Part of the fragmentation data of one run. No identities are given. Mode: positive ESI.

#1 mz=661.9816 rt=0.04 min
strong (> 25 %): m/z 659.982
weak (≤ 25 %): m/z 283.825; 348.784; 382.866; 449.191; 463.865; 510.970; 539.136; 552.742; 575.100; 579.739; 612.703; 614.818; 623.032; 660.061; 661.977

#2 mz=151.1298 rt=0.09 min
strong (> 25 %): m/z 134.096; 135.104; 151.131
weak (≤ 25 %): m/z 94.080; 103.050; 106.064; 107.074; 108.065; 110.007; 115.071; 119.072; 120.079; 121.085; 122.063; 130.967; 132.004; 132.081; 136.107; 137.114; 149.119

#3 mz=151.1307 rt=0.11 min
strong (> 25 %): m/z 134.096; 135.104
weak (≤ 25 %): m/z 87.943; 91.053; 92.948; 107.072; 116.927; 118.062; 119.071; 120.081; 121.080; 122.094; 130.951; 132.003; 132.082; 134.944; 135.965; 136.108; 148.109; 149.051; 149.125; 151.131

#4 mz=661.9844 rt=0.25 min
strong (> 25 %): m/z 659.983
weak (≤ 25 %): m/z 186.920; 207.053; 219.083; 220.935; 224.034; 228.898; 232.895; 258.902; 272.881; 286.845; 341.000; 374.974; 514.896; 536.962; 555.300; 558.842; 570.780; 571.835; 602.030; 660.076; 661.984

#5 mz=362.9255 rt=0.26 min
strong (> 25 %): m/z 158.965; 226.951; 240.965
weak (≤ 25 %): m/z 90.979; 104.989; 116.992; 164.937; 170.208; 172.978; 180.904; 186.917; 196.875; 196.948; 198.957; 204.888; 218.914; 220.879; 242.924; 270.879; 296.059; 306.974; 314.861

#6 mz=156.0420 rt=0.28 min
strong (> 25 %): m/z 156.042
weak (≤ 25 %): m/z 93.047; 110.071; 112.051; 124.064; 130.064; 137.070; 153.103

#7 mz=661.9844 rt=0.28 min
strong (> 25 %): m/z 203.053; 659.984
weak (≤ 25 %): m/z 164.927; 180.903; 182.902; 186.908; 196.876; 219.026; 254.898; 298.819; 304.833; 306.871; 318.803; 320.796; 328.858; 386.786; 412.908; 438.729; 438.808; 464.795; 545.816; 661.986

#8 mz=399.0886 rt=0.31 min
strong (> 25 %): m/z 164.930; 180.903; 219.027; 280.093; 300.868
weak (≤ 25 %): m/z 100.990; 136.932; 152.975; 164.028; 167.032; 181.017; 182.903; 185.041; 201.058; 216.969; 217.069; 218.881; 226.978; 280.052; 282.860; 300.970; 309.052

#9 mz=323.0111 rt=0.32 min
strong (> 25 %): m/z 142.947
weak (≤ 25 %): m/z 110.069; 124.937; 127.044; 140.071; 142.047; 145.053; 150.131; 151.976; 163.060; 164.932; 189.081; 190.073; 194.048; 202.984; 203.053; 204.056; 233.939; 245.016; 285.890; 321.018; 323.010

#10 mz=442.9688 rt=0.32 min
strong (> 25 %): m/z 142.947; 164.930; 262.905
weak (≤ 25 %): m/z 98.996; 124.936; 143.083; 150.980; 154.045; 158.995; 185.034; 195.041; 219.023; 226.028; 228.985; 229.121; 244.897; 246.936; 256.899; 261.013; 261.045; 263.010; 441.292

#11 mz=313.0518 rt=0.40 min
strong (> 25 %): m/z 182.081; 192.031; 276.089; 294.100
weak (≤ 25 %): m/z 100.988; 120.010; 136.079; 150.058; 155.970; 164.071; 165.052; 169.063; 187.106; 193.027; 194.050; 200.095; 203.997; 223.018; 241.026; 267.105; 278.086; 313.050

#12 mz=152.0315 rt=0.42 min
strong (> 25 %): m/z 134.096; 135.103; 150.127
weak (≤ 25 %): m/z 102.050; 107.073; 108.080; 110.032; 110.973; 118.064; 123.070; 123.096; 128.023; 128.986; 129.989; 133.029; 133.095; 135.028; 135.068; 136.106; 146.993; 147.035; 150.078

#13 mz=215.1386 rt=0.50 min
strong (> 25 %): m/z 174.991; 215.137
weak (≤ 25 %): m/z 95.069; 109.073; 125.999; 134.999; 136.927; 137.027; 137.074; 138.136; 139.055; 156.980; 164.896; 168.013; 170.114; 172.108; 175.126; 193.034; 201.091; 207.090; 212.100; 213.098

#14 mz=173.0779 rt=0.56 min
strong (> 25 %): m/z 173.077
weak (≤ 25 %): m/z 98.978; 100.991; 110.004; 118.922; 119.020; 125.065; 128.111; 134.939; 136.929; 139.986; 140.047; 150.011; 153.012; 154.943; 154.995; 155.035; 155.079; 157.019; 158.080; 168.031; 171.065

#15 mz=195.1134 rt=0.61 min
strong (> 25 %): m/z 110.004; 123.050; 135.001; 137.015; 148.021; 151.032; 153.049; 154.159; 154.941; 175.021
weak (≤ 25 %): m/z 97.965; 111.013; 119.059; 126.069; 133.034; 137.135; 146.994; 152.044; 167.114; 170.998; 173.021; 183.012

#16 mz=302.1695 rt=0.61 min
strong (> 25 %): m/z 138.053; 189.087; 302.169
weak (≤ 25 %): m/z 86.060; 102.058; 151.012; 152.085; 153.019; 174.924; 181.025; 202.004; 215.105; 217.121; 231.988; 236.086; 246.073; 257.130; 264.005; 269.022; 270.080; 275.098; 290.054

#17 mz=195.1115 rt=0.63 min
strong (> 25 %): m/z 136.930; 137.014; 151.031; 195.114
weak (≤ 25 %): m/z 108.041; 113.961; 118.918; 124.024; 132.993; 135.001; 135.057; 136.074; 137.109; 143.123; 147.021; 148.970; 150.985; 153.059; 154.006; 154.943; 160.035; 170.093

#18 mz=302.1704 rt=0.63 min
strong (> 25 %): m/z 189.086; 302.168
weak (≤ 25 %): m/z 102.929; 138.055; 149.062; 154.075; 154.943; 171.146; 176.026; 181.035; 190.094; 209.935; 240.007; 241.004; 265.917; 270.921; 274.115; 280.988; 281.161; 282.966; 283.204; 287.052

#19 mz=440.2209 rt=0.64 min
strong (> 25 %): m/z 440.221
weak (≤ 25 %): m/z 141.104; 152.029; 174.130; 199.109; 210.024; 226.115; 243.045; 255.151; 262.098; 266.043; 285.957; 299.074; 310.011; 326.131; 343.079; 344.101; 363.145; 380.187; 391.145; 391.193; 403.178

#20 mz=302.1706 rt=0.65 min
strong (> 25 %): m/z 189.086; 302.171
weak (≤ 25 %): m/z 86.062; 114.052; 120.014; 137.070; 139.997; 143.080; 160.010; 163.058; 170.985; 177.097; 179.083; 190.089; 196.908; 202.983; 205.016; 209.025; 227.138; 252.100; 270.031; 295.095

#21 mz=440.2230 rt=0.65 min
strong (> 25 %): m/z 440.223
weak (≤ 25 %): m/z 99.009; 127.087; 143.079; 152.085; 183.036; 198.980; 228.121; 233.038; 255.105; 277.095; 283.067; 283.140; 285.015; 300.104; 334.686; 340.059; 341.110; 372.181; 392.217; 392.658; 418.987

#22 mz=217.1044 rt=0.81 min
strong (> 25 %): m/z 217.104
weak (≤ 25 %): m/z 98.975; 116.071; 117.919; 127.087; 130.999; 144.965; 149.008; 159.026; 160.035; 164.148; 170.067; 172.945; 174.014; 180.944; 181.100; 185.023; 187.021; 191.021; 192.998; 194.999; 197.090

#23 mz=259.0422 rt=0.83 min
strong (> 25 %): m/z 259.041
weak (≤ 25 %): m/z 122.109; 126.055; 134.941; 140.021; 153.066; 154.963; 155.975; 157.994; 176.031; 180.067; 185.153; 188.059; 188.961; 192.888; 206.029; 206.975; 217.088; 219.019; 237.124; 255.038; 257.073

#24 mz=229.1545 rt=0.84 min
strong (> 25 %): m/z 181.097; 209.092; 229.152
weak (≤ 25 %): m/z 100.070; 100.970; 115.939; 118.972; 125.071; 131.058; 151.029; 160.081; 162.964; 171.975; 182.987; 185.906; 186.956; 193.064; 196.994; 200.059; 210.091; 219.025; 227.100

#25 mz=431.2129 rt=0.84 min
strong (> 25 %): m/z 171.075; 227.139; 318.127; 431.210
weak (≤ 25 %): m/z 176.110; 200.144; 205.098; 209.094; 223.031; 229.003; 234.103; 248.025; 259.037; 300.984; 320.149; 352.106; 360.147; 377.019; 383.714; 385.119; 399.077; 405.039

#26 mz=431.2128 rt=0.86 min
strong (> 25 %): m/z 318.125; 431.212
weak (≤ 25 %): m/z 122.101; 143.078; 148.064; 148.084; 171.074; 187.067; 199.162; 205.078; 215.134; 220.072; 227.137; 231.979; 252.995; 270.025; 305.051; 310.112; 319.136; 323.961; 342.118; 404.214

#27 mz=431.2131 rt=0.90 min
strong (> 25 %): m/z 143.081; 318.128; 431.212
weak (≤ 25 %): m/z 112.085; 130.053; 142.051; 170.042; 171.079; 174.127; 187.067; 191.079; 192.070; 199.138; 205.081; 227.139; 269.051; 313.120; 319.135; 329.037; 329.897; 330.035; 395.024

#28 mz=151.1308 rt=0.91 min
strong (> 25 %): m/z 134.096; 135.104; 151.129
weak (≤ 25 %): m/z 87.971; 91.053; 95.075; 107.081; 118.837; 120.077; 120.964; 121.084; 123.011; 132.007; 136.108; 136.932

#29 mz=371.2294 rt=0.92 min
strong (> 25 %): m/z 197.125; 371.228
weak (≤ 25 %): m/z 96.090; 100.988; 118.066; 120.986; 124.021; 136.934; 165.986; 180.062; 193.956; 236.016; 237.096; 247.933; 265.062; 266.072; 282.073; 325.973; 328.132; 331.189; 331.954; 334.970

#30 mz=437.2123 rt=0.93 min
strong (> 25 %): m/z 156.075; 203.103; 244.091; 437.214
weak (≤ 25 %): m/z 106.054; 127.036; 136.086; 143.118; 167.941; 178.014; 196.065; 203.043; 208.113; 217.071; 250.173; 260.081; 266.020; 280.175; 285.126; 296.067; 346.735; 379.167

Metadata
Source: Streptococcus sp. C150
Acquired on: maXis
Material: biofilm extract
Study: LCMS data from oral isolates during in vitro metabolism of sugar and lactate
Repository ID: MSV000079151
